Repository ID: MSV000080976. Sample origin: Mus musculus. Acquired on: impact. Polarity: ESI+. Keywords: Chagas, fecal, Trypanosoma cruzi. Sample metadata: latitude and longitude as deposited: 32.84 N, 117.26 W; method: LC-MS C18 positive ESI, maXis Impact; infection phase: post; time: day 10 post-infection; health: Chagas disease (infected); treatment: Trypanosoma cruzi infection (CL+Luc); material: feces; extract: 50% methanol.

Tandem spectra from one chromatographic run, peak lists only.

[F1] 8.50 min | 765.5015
**DOMINANT, > 30 %** 765.500
**INTERMEDIATE, 5–30 %** 175.138	117.097
**MINOR, ≤ 5 %** 753.463	695.421	637.381	579.338	521.298	463.255	447.295	405.215	389.252	331.212	313.202	291.220	233.178	215.150	186.131	157.128	157.108	103.045	99.088

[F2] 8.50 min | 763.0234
**DOMINANT, > 30 %** 759.514	753.460	405.213	233.179	175.137	117.097	115.081	99.088
**INTERMEDIATE, 5–30 %** 760.516	760.005	695.427	637.375	579.339	505.334	463.252	447.295	389.255	186.128	163.102	157.127	103.046	87.051

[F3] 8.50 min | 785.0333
**DOMINANT, > 30 %** 782.031	781.523	781.026	175.137	117.097
**INTERMEDIATE, 5–30 %** 782.532	739.443	681.399	565.315	505.336	447.293	389.252	313.202	291.221	233.179	186.129	158.078	157.127	157.113	133.092	99.088	87.052

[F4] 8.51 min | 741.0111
**DOMINANT, > 30 %** 737.500	709.430	651.399	447.296	389.254	233.179	186.129	175.138	117.096
**INTERMEDIATE, 5–30 %** 593.356	535.309	505.335	477.263	361.188	313.201	205.111	176.142	157.114	115.080	103.046	99.087	87.052

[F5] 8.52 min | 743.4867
**DOMINANT, > 30 %** 743.487
**INTERMEDIATE, 5–30 %** 117.097
**MINOR, ≤ 5 %** 709.439	679.460	651.393	621.413	593.354	535.314	505.331	477.270	447.296	419.227	389.253	361.188	313.202	233.181	215.150	186.129	175.137	157.108	103.043	99.087

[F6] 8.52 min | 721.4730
**DOMINANT, > 30 %** 721.473
**INTERMEDIATE, 5–30 %** 175.138
**MINOR, ≤ 5 %** 718.781	718.458	665.409	607.365	563.375	549.334	505.336	491.282	447.294	433.244	389.253	375.211	331.212	313.202	233.180	186.128	161.086	157.126	117.097	103.046

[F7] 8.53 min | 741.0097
**DOMINANT, > 30 %** 737.493	709.430	651.391	535.313	505.335	447.299	389.254	233.178	186.130	175.139	157.108	117.097
**INTERMEDIATE, 5–30 %** 738.499	737.807	419.222	361.186	331.209	313.203	157.127	108.092	103.047	99.087

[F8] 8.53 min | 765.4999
**DOMINANT, > 30 %** 765.500
**INTERMEDIATE, 5–30 %** 175.138	117.097
**MINOR, ≤ 5 %** 753.462	695.419	637.371	621.415	579.334	521.300	505.334	447.294	389.254	331.212	313.202	233.178	186.126	157.128	157.109	133.092	115.081	99.089	81.038

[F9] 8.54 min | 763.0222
**DOMINANT, > 30 %** 760.014	759.509	175.139	157.128	117.097
**INTERMEDIATE, 5–30 %** 761.485	759.010	753.457	695.419	637.376	621.423	505.345	463.253	447.294	389.254	233.179	215.152	186.129	115.082	108.092	99.085	87.051

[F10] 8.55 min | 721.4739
**DOMINANT, > 30 %** 721.474
**INTERMEDIATE, 5–30 %** 117.097
**MINOR, ≤ 5 %** 718.458	665.405	607.369	549.327	505.333	491.284	447.295	433.241	389.252	375.203	331.216	313.203	255.160	233.179	186.130	175.137	161.086	157.128	157.110	103.046

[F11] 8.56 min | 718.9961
**DOMINANT, > 30 %** 715.486	665.411	549.328	505.337	491.284	447.295	433.242	389.255	375.203	233.178	175.138	157.129	117.099	103.045	99.086
**INTERMEDIATE, 5–30 %** 692.469	608.373	607.369	371.241	313.206	186.129	108.092

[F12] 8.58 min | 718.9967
**DOMINANT, > 30 %** 607.372	447.294	389.252	175.138	117.097	115.081	103.045
**INTERMEDIATE, 5–30 %** 715.982	715.482	665.409	549.325	505.339	491.287	433.241	375.201	313.201	233.181	186.127	161.089	157.127	157.109	99.088

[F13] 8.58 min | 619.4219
**DOMINANT, > 30 %** 616.400	563.375	505.330	481.265	447.295	389.253	331.211	177.118	175.140	133.092	117.098
**INTERMEDIATE, 5–30 %** 616.054	597.346	583.396	539.302	506.339	484.799	484.302	233.182	115.082	99.090	87.051

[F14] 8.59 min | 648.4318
**DOMINANT, > 30 %** 648.427
**INTERMEDIATE, 5–30 %** 645.750	645.477	645.415	645.081	613.417	612.920	612.416	591.062	590.729	563.386	447.296	389.256	313.202	175.138	131.075	117.096
**MINOR, ≤ 5 %** 644.748	621.418	157.128	99.088	87.052

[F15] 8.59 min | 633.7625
**DOMINANT, > 30 %** 621.412	563.379	505.334	447.299	389.253	371.238	331.213	313.203	175.139	157.125	117.097	89.067	87.051
**INTERMEDIATE, 5–30 %** 630.743	630.406	622.413	506.341	429.283	233.178	133.093	99.086	81.039

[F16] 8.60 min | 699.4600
**DOMINANT, > 30 %** 699.462
**INTERMEDIATE, 5–30 %** 117.098
**MINOR, ≤ 5 %** 697.435	697.091	696.471	679.432	670.459	639.771	639.426	621.394	563.344	505.333	505.300	447.264	389.252	389.221	233.183	186.128	175.139	117.061	99.086	89.068

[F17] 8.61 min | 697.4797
**DOMINANT, > 30 %** 679.426	670.461	505.305	447.298	447.260	389.249	313.201	233.181	175.139	133.093	117.097
**INTERMEDIATE, 5–30 %** 695.443	670.960	621.389	563.346	505.336	389.218	157.127	117.061	115.081	99.088	87.052

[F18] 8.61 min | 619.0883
**DOMINANT, > 30 %** 615.729	597.350	481.268	447.296	389.255	175.137	157.128	117.098
**INTERMEDIATE, 5–30 %** 617.373	563.381	542.339	539.305	513.818	513.317	506.342	505.337	426.257	313.202	133.091	115.083	103.045	79.073

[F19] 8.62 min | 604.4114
**DOMINANT, > 30 %** 604.406	563.385	553.316	505.331	462.285	448.296	447.295	437.239	433.267	389.254	331.212	313.201	175.138	157.128	144.082	133.092	117.097	115.081	99.088	89.066
**INTERMEDIATE, 5–30 %** 233.174	87.051

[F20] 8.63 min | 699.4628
**DOMINANT, > 30 %** 699.461
**INTERMEDIATE, 5–30 %** 117.097
**MINOR, ≤ 5 %** 697.440	679.434	670.960	670.464	621.381	563.342	505.334	505.299	447.290	447.260	389.253	389.217	331.211	313.198	233.183	186.131	175.139	175.101	157.125	117.062

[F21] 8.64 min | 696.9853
**DOMINANT, > 30 %** 693.971	693.466	679.424	670.959	670.460	639.758	621.380	563.348	505.332	505.308	447.262	389.223	371.246	331.212	331.177	233.178	186.128	175.138	133.092	117.097	117.061	99.089

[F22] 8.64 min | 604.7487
**DOMINANT, > 30 %** 601.724	563.378	553.313	505.340	447.294	433.269	389.255	375.222	331.213	313.203	233.181	175.139	157.126	133.092	117.097
**INTERMEDIATE, 5–30 %** 549.350	495.276	437.234	429.287	371.240	177.118	89.066

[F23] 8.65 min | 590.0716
**DOMINANT, > 30 %** 587.049	567.332	563.376	505.331	447.295	440.275	393.210	389.252	331.214	313.205	175.138	117.098	99.088	87.052
**INTERMEDIATE, 5–30 %** 556.347	509.294	469.291	382.231	371.237	255.158	233.181	133.092

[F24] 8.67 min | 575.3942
**DOMINANT, > 30 %** 573.367	563.369	505.332	447.291	389.253	175.138	117.097
**INTERMEDIATE, 5–30 %** 545.362	523.308	465.263	418.259	407.228	371.239	349.190	331.214	313.200	255.159	177.117	157.128	144.084	133.093	89.069

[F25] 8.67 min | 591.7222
**DOMINANT, > 30 %** 591.722
**INTERMEDIATE, 5–30 %** 567.340	563.378	505.332	447.301	393.207	390.260	389.253	331.214	313.200	175.138	117.096
**MINOR, ≤ 5 %** 589.379	589.036	568.339	509.292	506.341	451.254	382.231	371.241	99.087	87.051

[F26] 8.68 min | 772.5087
**DOMINANT, > 30 %** 772.508
**INTERMEDIATE, 5–30 %** 117.097
**MINOR, ≤ 5 %** 767.477	709.437	651.393	593.351	563.375	505.336	477.271	447.295	419.227	389.256	371.243	361.184	313.202	233.179	186.130	175.138	157.128	157.109	103.046	87.050

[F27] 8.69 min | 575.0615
**DOMINANT, > 30 %** 563.373	523.314	505.333	447.290	389.253	331.210	313.200	175.139	133.092	117.097	87.052
**INTERMEDIATE, 5–30 %** 573.357	572.038	571.702	503.326	448.300	407.226	390.259	233.179	177.118	144.082	115.082

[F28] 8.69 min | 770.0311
**DOMINANT, > 30 %** 709.432	651.401	477.269	447.295	419.229	389.254	233.179	186.131	175.139	157.127	157.110	117.097
**INTERMEDIATE, 5–30 %** 767.478	766.513	593.352	563.380	535.310	505.337	361.185	115.081	103.046	99.088

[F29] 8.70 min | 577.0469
**DOMINANT, > 30 %** 577.048
**INTERMEDIATE, 5–30 %** 563.375	505.337	448.295	447.293	407.228	389.253	349.186	313.204	175.140	117.097	115.079
**MINOR, ≤ 5 %** 575.023	574.705	563.860	534.842	534.338	523.309	476.298	465.271	133.091	89.066

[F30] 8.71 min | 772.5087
**DOMINANT, > 30 %** 772.508
**INTERMEDIATE, 5–30 %** 175.137	117.097
**MINOR, ≤ 5 %** 767.484	709.434	651.392	593.347	535.310	505.336	477.268	447.294	419.227	389.253	361.187	233.180	215.149	186.128	157.128	157.110	115.080	99.087	87.051

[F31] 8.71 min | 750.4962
**DOMINANT, > 30 %** 750.495
**INTERMEDIATE, 5–30 %** 748.154	747.820	747.486	117.097
**MINOR, ≤ 5 %** 748.492	723.448	665.411	607.369	549.327	505.336	491.284	447.293	433.243	389.256	375.201	233.179	175.138	157.126	157.110	103.045	99.086

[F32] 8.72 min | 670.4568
**DOMINANT, > 30 %** 670.456
**INTERMEDIATE, 5–30 %** 610.413	447.295	389.255	175.138	117.097
**MINOR, ≤ 5 %** 668.753	668.400	668.074	621.422	610.743	610.077	563.374	505.335	448.297	371.242	331.212	313.200	233.179	157.123	99.087	89.067

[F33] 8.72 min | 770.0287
**DOMINANT, > 30 %** 767.480	767.019	766.517	709.436	651.393	593.351	535.307	505.339	477.271	447.296	389.249	233.179	186.129	175.138	157.127	157.108	117.097	115.082	103.047	99.088
**INTERMEDIATE, 5–30 %** 448.295	147.070

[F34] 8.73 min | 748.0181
**DOMINANT, > 30 %** 745.515	745.181	744.846	744.493	723.459	665.411	607.365	563.377	549.327	505.336	491.286	447.294	433.243	389.255	233.179	186.128	175.137	157.129	157.110	117.098	103.047	99.087

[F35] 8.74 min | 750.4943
**DOMINANT, > 30 %** 750.495
**INTERMEDIATE, 5–30 %** 748.158	747.825	747.484	117.096
**MINOR, ≤ 5 %** 748.488	723.446	665.412	607.370	563.376	549.326	505.336	491.287	447.296	433.243	389.252	375.201	313.200	233.176	186.127	175.139	99.087

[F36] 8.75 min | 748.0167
**DOMINANT, > 30 %** 745.844	745.516	745.178	744.846	665.411	607.371	447.294	433.244	389.255	233.179	175.138	157.126	157.109	117.097	103.045	99.087
**INTERMEDIATE, 5–30 %** 744.505	563.382	491.282	331.214	186.128	115.082

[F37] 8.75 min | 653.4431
**DOMINANT, > 30 %** 650.421	650.090	641.372	564.350	563.376	505.334	447.292	389.252	313.203	233.178	177.121	175.138	133.093	117.098	115.080	99.087	87.049
**INTERMEDIATE, 5–30 %** 583.332	506.311	477.287	157.126	144.083

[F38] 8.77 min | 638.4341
**DOMINANT, > 30 %** 635.745	635.074	621.424	563.385	539.305	505.334	484.294	447.291	390.260	389.253	313.197	233.181	186.129	175.138	157.128	157.111	133.092	117.097	115.082	99.086	89.066	87.050

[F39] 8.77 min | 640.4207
**DOMINANT, > 30 %** 640.421
**INTERMEDIATE, 5–30 %** 637.398	621.421	597.350	563.376	505.334	447.293	389.254	371.242	313.202	175.139	117.097
**MINOR, ≤ 5 %** 638.711	638.382	637.697	564.383	513.320	481.263	455.275	397.232	133.093	87.051

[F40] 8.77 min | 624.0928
**DOMINANT, > 30 %** 622.027	621.414	621.063	611.364	563.381	553.320	549.343	505.339	491.315	447.295	437.239	433.276	393.212	389.253	331.211	313.199	233.179	175.137	157.128	133.093	117.097	89.067

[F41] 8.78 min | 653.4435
**DOMINANT, > 30 %** 651.414	650.420	650.089	649.752	505.333	447.294	389.251	233.180	175.137	157.128	117.097	99.087
**INTERMEDIATE, 5–30 %** 650.748	642.376	583.336	563.389	449.273	331.212	177.118	144.083	133.093	115.082

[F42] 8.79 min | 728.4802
**DOMINANT, > 30 %** 728.481
**INTERMEDIATE, 5–30 %** 175.139	117.098
**MINOR, ≤ 5 %** 703.792	699.478	679.421	621.383	563.339	505.306	447.288	389.255	389.212	331.215	313.197	233.179	186.129	157.128	157.110	117.060	115.081	99.087	87.051

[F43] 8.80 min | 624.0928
**DOMINANT, > 30 %** 622.029	621.419	611.360	563.377	505.335	447.295	389.254	313.201	175.138	133.091	117.098	99.086
**INTERMEDIATE, 5–30 %** 578.367	564.385	553.323	495.272	491.311	448.301	437.234	429.289	371.242	177.117

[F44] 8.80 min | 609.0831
**DOMINANT, > 30 %** 606.063	567.333	563.374	505.336	451.254	447.294	393.212	389.255	371.240	313.200	233.178	175.138	133.091	117.097	115.082	99.086
**INTERMEDIATE, 5–30 %** 469.795	469.288	407.222	177.117	89.065	87.051

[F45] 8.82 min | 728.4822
**DOMINANT, > 30 %** 728.482
**INTERMEDIATE, 5–30 %** 447.290	175.138	117.097
**MINOR, ≤ 5 %** 703.459	699.978	699.475	680.424	679.433	621.390	563.345	505.331	505.303	389.254	389.216	331.211	233.178	186.129	157.128	157.110	117.061	99.087

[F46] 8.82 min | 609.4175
**DOMINANT, > 30 %** 606.394	567.335	563.379	505.332	451.252	447.292	411.245	393.211	389.255	331.210	313.203	175.139	133.092	117.097	115.082
**INTERMEDIATE, 5–30 %** 606.053	527.335	429.285	382.233	371.237	233.178	89.067

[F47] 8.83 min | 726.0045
**DOMINANT, > 30 %** 722.990	722.495	699.475	679.421	621.385	563.340	505.332	505.296	447.293	447.262	389.254	389.221	186.126	175.137	157.128	117.097	117.060	99.088	87.051
**INTERMEDIATE, 5–30 %** 331.208	313.198	233.178

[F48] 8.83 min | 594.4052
**DOMINANT, > 30 %** 591.385	581.348	563.374	505.330	447.289	389.251	331.212	313.200	175.137	117.096
**INTERMEDIATE, 5–30 %** 592.374	592.045	534.339	407.227	390.257	371.240	349.186	233.181	166.096	133.090	115.080	87.051

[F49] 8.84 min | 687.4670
**DOMINANT, > 30 %** 685.712	685.449	685.213	684.433	684.114	680.090	653.412	630.089	629.760	629.425	593.382	505.327	349.185	177.118	175.139	157.127	133.092	117.097	115.081	99.086	89.067	87.051

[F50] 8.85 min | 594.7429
**DOMINANT, > 30 %** 591.724	591.389	563.375	505.335	447.294	389.253	371.239	349.191	331.206	313.202	175.138	117.098	99.087
**INTERMEDIATE, 5–30 %** 581.354	506.339	448.301	407.231	390.259	233.180	133.089	115.082	87.052

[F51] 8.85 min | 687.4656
**DOMINANT, > 30 %** 685.448	684.960	684.434	684.102	651.437	630.083	629.763	629.427	563.378	447.296	389.256	177.119	175.138	166.097	157.128	133.091	117.097	115.082	99.086	89.067
**INTERMEDIATE, 5–30 %** 685.212	87.051

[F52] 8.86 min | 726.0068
**DOMINANT, > 30 %** 722.995	722.493	447.295	186.130	175.138	117.098	115.083
**INTERMEDIATE, 5–30 %** 723.502	723.461	721.987	704.139	679.435	621.391	505.334	505.307	447.260	389.254	389.218	233.178	157.127	99.087	87.051

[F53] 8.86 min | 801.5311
**DOMINANT, > 30 %** 801.530
**INTERMEDIATE, 5–30 %** 175.138	117.096
**MINOR, ≤ 5 %** 767.480	709.435	651.399	621.418	593.355	563.380	535.311	505.337	477.268	447.294	419.228	389.255	361.185	313.201	233.180	186.130	157.127	157.109	99.088

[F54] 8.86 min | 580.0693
**DOMINANT, > 30 %** 577.049	563.378	505.336	479.283	447.293	389.255	371.240	331.211	313.204	175.138	117.097	89.067	87.051
**INTERMEDIATE, 5–30 %** 576.703	537.323	483.310	454.781	421.238	396.245	390.248	157.130	133.092

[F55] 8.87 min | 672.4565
**DOMINANT, > 30 %** 670.459
**INTERMEDIATE, 5–30 %** 669.951	669.773	669.448	669.099	563.381	175.137	133.094	117.097	99.086
**MINOR, ≤ 5 %** 672.466	670.113	615.076	614.747	535.344	505.333	447.295	389.252	177.118	157.128	115.081	87.052

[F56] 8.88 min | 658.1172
**DOMINANT, > 30 %** 655.763	655.433	655.095	654.763	600.407	600.071	505.339	447.290	389.251	177.116	175.138	157.128	144.084	133.092	117.098	115.082	99.087	89.067
**INTERMEDIATE, 5–30 %** 637.419	581.355	563.372	535.346

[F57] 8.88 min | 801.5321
**DOMINANT, > 30 %** 801.530
**INTERMEDIATE, 5–30 %** 175.139	117.097
**MINOR, ≤ 5 %** 767.477	709.440	651.395	621.421	593.355	563.374	535.311	505.339	477.270	447.296	419.228	389.254	233.178	186.128	157.127	157.111	115.083	103.046	99.087

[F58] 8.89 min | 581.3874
**DOMINANT, > 30 %** 581.384
**INTERMEDIATE, 5–30 %** 563.384	537.330	505.334	447.297	389.253	363.203	175.138	133.093	117.097
**MINOR, ≤ 5 %** 578.693	541.357	445.281	425.268	313.204	305.163	299.146	177.119	157.127	99.086	89.068	87.052

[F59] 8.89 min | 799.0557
**DOMINANT, > 30 %** 796.854	796.524	796.185	796.038	795.537	767.479	709.436	651.395	505.344	477.273	447.296	419.229	389.254	233.178	186.129	175.137	157.126	157.111	117.097	115.081	99.086
**INTERMEDIATE, 5–30 %** 361.183

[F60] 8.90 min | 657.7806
**DOMINANT, > 30 %** 655.430	655.102	654.765	563.379	505.339	447.293	389.256	175.138	157.130	144.083	133.092	117.098	115.082	99.088
**INTERMEDIATE, 5–30 %** 655.757	653.412	600.399	600.075	313.203	177.117	89.066	87.050

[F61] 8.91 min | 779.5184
**DOMINANT, > 30 %** 779.518
**INTERMEDIATE, 5–30 %** 117.097
**MINOR, ≤ 5 %** 723.453	666.412	665.410	607.369	563.378	549.329	505.335	491.287	447.295	433.242	389.251	313.206	233.179	186.130	175.138	157.126	157.111	115.082	103.047	99.087

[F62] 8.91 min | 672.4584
**DOMINANT, > 30 %** 670.459
**INTERMEDIATE, 5–30 %** 669.950	669.447	669.097	621.425	506.316	505.338	447.290	389.253	233.179	175.139	166.097	157.126	144.084	133.093	117.097	115.081
**MINOR, ≤ 5 %** 670.103	669.775	477.293	186.127	177.120

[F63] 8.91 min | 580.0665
**DOMINANT, > 30 %** 563.379	537.326	505.336	448.300	447.294	389.255	371.241	331.213	313.204	233.183	175.140	117.097	87.050
**INTERMEDIATE, 5–30 %** 487.326	421.245	396.248	305.166	177.120	173.103	157.129	157.107	115.083
